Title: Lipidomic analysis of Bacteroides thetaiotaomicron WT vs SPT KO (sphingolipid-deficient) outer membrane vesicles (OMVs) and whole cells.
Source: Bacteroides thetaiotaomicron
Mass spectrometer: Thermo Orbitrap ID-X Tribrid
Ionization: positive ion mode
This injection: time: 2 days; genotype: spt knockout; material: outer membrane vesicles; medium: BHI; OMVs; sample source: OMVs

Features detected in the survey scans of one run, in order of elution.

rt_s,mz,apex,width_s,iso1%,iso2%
807,926.728,6.6e4,20,-,-
807,777.769,6.4e4,10,-,-
807,400.938,6.2e4,64,-,-
807,709.803,6.2e4,6,-,-
807,286.898,5.6e4,4,-,-
807,579.844,5.2e4,9,-,-
808,652.797,2.3e5,153,-,-
808,500.883,1.5e5,78,-,-
808,492.842,1.0e5,37,-,-
808,712.789,7.7e4,6,-,-
808,498.859,6.1e4,36,-,-
808,672.804,5.1e4,9,-,-
808,938.712,9.2e4,35,-,-
808,730.775,8.9e4,25,-,-
808,805.745,8.2e4,15,-,-
808,706.773,6.7e4,6,-,-
808,871.728,5.3e4,5,-,-
808,489.853,1.1e5,32,-,-
808,518.843,1.1e5,13,-,-
808,864.758,8.5e4,46,-,-
808,572.828,5.1e4,4,-,-
809,530.837,2.8e5,114,-,-
809,660.795,1.8e5,63,-,-
809,612.840,1.0e5,84,-,-
809,860.610,1.0e5,46,-,-
809,404.933,8.4e4,47,-,-
809,458.275,6.5e4,65,-,-
809,804.768,5.9e4,17,-,-
809,873.733,5.8e4,6,-,-
809,808.754,2.0e5,37,-,-
809,748.764,1.8e5,25,-,-
809,450.873,1.7e5,147,-,-
809,844.725,1.5e5,56,-,-
809,244.264,1.3e5,165,-,-
809,665.796,9.9e4,18,-,-
809,876.741,9.2e4,40,-,-
809,511.836,9.1e4,19,-,-
809,722.766,8.8e4,25,-,-
809,606.824,8.7e4,26,-,-
809,607.826,8.7e4,11,-,-
809,685.804,8.7e4,23,-,-
809,344.912,8.4e4,36,-,-
809,652.855,8.4e4,37,-,-
809,421.233,7.4e4,19,-,-
809,641.816,7.1e4,37,-,-
809,622.801,6.9e4,23,-,-
809,758.776,6.6e4,17,-,-
809,792.746,5.8e4,10,-,-
809,368.901,5.7e4,15,-,-
809,717.775,5.6e4,8,-,-
809,529.821,5.2e4,8,-,-
810,302.938,3.1e5,160,-,-
810,448.834,2.2e5,71,-,-
810,576.815,1.3e5,24,-,-
810,430.872,1.1e5,38,-,-
810,297.924,9.8e4,56,-,-
810,481.854,8.6e4,33,-,-
810,714.826,7.5e4,22,-,-
810,832.743,5.7e4,3,-,-
810,963.915,5.6e4,5,-,-
810,979.866,5.3e4,9,-,-
810,648.972,5.1e4,9,-,-
810,232.928,2.0e5,4,-,-
810,920.711,9.3e4,11,-,-
810,563.815,7.7e4,39,-,-
810,638.309,5.6e4,9,-,-
810,454.910,3.0e5,82,-,-
810,816.752,1.9e5,32,-,-
810,884.739,1.3e5,26,-,-
810,644.802,1.2e5,16,-,-
810,600.817,7.7e4,19,-,-
810,771.752,5.8e4,14,-,-
810,530.896,5.6e4,15,-,-
810,742.770,5.2e4,4,-,-
810,428.911,5.2e4,18,-,-
810,677.786,5.1e4,5,-,-
811,386.864,3.7e5,209,-,-
811,508.882,3.7e5,75,14,-
811,672.779,3.0e5,40,20,-
811,516.880,2.0e5,43,-,-
811,457.272,1.8e5,177,-,-
811,545.830,1.5e5,17,-,-
811,584.868,1.5e5,51,-,-
811,427.882,1.4e5,39,-,-
811,631.802,1.1e5,6,-,-
811,475.837,7.9e4,34,-,-
811,559.845,7.5e4,11,-,-
811,468.390,6.6e4,88,-,-
811,336.913,6.6e4,70,-,-
811,737.783,6.5e4,20,-,-
811,534.859,6.1e4,9,-,-
811,777.769,6.1e4,12,-,-
811,237.079,5.6e4,43,-,-
811,757.757,5.5e4,5,-,-
811,386.923,2.8e5,70,-,-
811,604.791,2.7e5,41,-,-
811,274.975,1.8e5,126,-,-
811,641.794,1.3e5,14,-,-
811,674.811,1.0e5,23,-,-
811,617.816,1.0e5,16,-,-
811,761.761,9.7e4,18,-,-
811,743.775,9.3e4,14,-,-
811,604.817,8.7e4,18,-,-
811,690.789,7.3e4,30,-,-
811,1006.699,7.2e4,5,-,-
811,962.911,6.7e4,10,-,-
811,668.805,6.7e4,4,-,-
811,620.825,6.3e4,15,-,-
811,283.908,6.2e4,54,-,-
811,693.800,5.7e4,8,-,-
811,720.843,5.1e4,3,-,-
812,570.852,3.4e5,64,-,-
812,740.766,3.0e5,44,-,-
812,516.822,2.8e5,115,-,-
812,788.772,9.3e4,9,-,-
812,662.788,8.6e4,23,-,-
812,798.762,5.7e4,4,-,-
812,829.749,5.6e4,9,-,-
812,596.829,5.4e4,11,-,-
812,686.794,3.3e5,40,20,-
812,638.840,2.3e5,44,-,-
812,592.808,1.3e5,50,-,-
812,822.769,1.2e5,35,-,-
812,675.788,1.2e5,27,-,-
812,768.798,1.2e5,42,-,-
812,200.938,8.4e4,55,-,-
812,974.683,6.8e4,15,-,-
812,1014.697,5.5e4,9,-,-
812,442.868,5.2e4,17,-,-
812,548.838,3.9e5,65,-,-
812,400.879,3.6e5,178,-,-
812,754.782,2.6e5,44,-,-
812,576.869,1.6e5,60,-,-
812,646.838,1.1e5,19,-,-
812,637.306,1.1e5,114,-,-
812,526.431,8.3e4,77,-,-
812,413.866,8.2e4,40,-,-
812,918.729,8.2e4,28,-,-
812,218.911,8.1e4,37,-,-
812,290.296,7.9e4,61,-,-
812,826.740,6.8e4,16,-,-
812,802.787,6.2e4,4,-,-
812,452.395,5.8e4,139,-,-
812,350.902,5.3e4,63,-,-
813,376.902,3.5e5,49,-,-
813,618.807,3.1e5,44,-,-
813,790.753,1.1e5,43,-,-
813,696.782,1.1e5,31,-,-
813,932.695,9.6e4,30,-,-
813,774.761,8.6e4,10,-,-
813,651.810,8.4e4,30,-,-
813,506.858,7.4e4,31,-,-
813,316.881,6.8e4,7,-,-
813,550.870,6.4e4,25,-,-
813,988.696,6.0e4,3,-,-
813,528.842,5.6e4,26,-,-
813,659.805,5.5e4,3,-,-
813,317.324,3.6e5,202,-,-
813,318.876,2.7e5,164,-,-
813,870.724,1.5e5,32,-,-
813,648.801,7.4e4,13,-,-
813,422.835,6.6e4,15,-,-
813,286.898,5.5e4,21,-,-
813,782.755,1.7e5,68,-,-
813,476.865,1.3e5,28,-,-
813,776.738,1.2e5,33,-,-
813,796.770,1.1e5,55,-,-
813,762.780,1.1e5,23,-,-
813,635.800,9.6e4,25,-,-
813,967.867,9.6e4,10,67,-
813,441.898,8.0e4,35,-,-
813,771.774,6.7e4,46,-,-
813,662.987,6.4e4,3,-,-
813,354.885,6.3e4,19,-,-
813,655.335,5.4e4,4,-,-
813,873.733,5.1e4,9,-,-
814,692.812,2.3e5,51,-,-
814,390.917,2.1e5,46,-,-
814,706.827,1.2e5,47,-,-
814,443.869,1.1e5,92,-,-
814,583.823,1.0e5,21,-,-
814,628.794,8.2e4,13,-,-
814,864.707,7.9e4,28,-,-
814,345.879,7.8e4,41,-,-
814,478.826,7.4e4,34,-,-
814,706.773,6.6e4,10,-,-
814,803.740,5.8e4,4,-,-
814,525.851,5.5e4,12,-,-
814,555.846,5.4e4,5,-,-
814,381.298,5.4e4,6,-,-
814,432.896,3.8e5,92,-,-
814,552.837,1.0e5,29,-,-
814,878.722,1.0e5,9,-,-
814,858.741,9.3e4,42,-,-
814,566.824,8.8e4,28,-,-
814,560.830,8.7e4,16,-,-
814,505.840,8.3e4,43,-,-
814,716.789,7.8e4,22,-,-
814,833.745,6.7e4,22,-,-
814,614.805,6.2e4,8,-,-
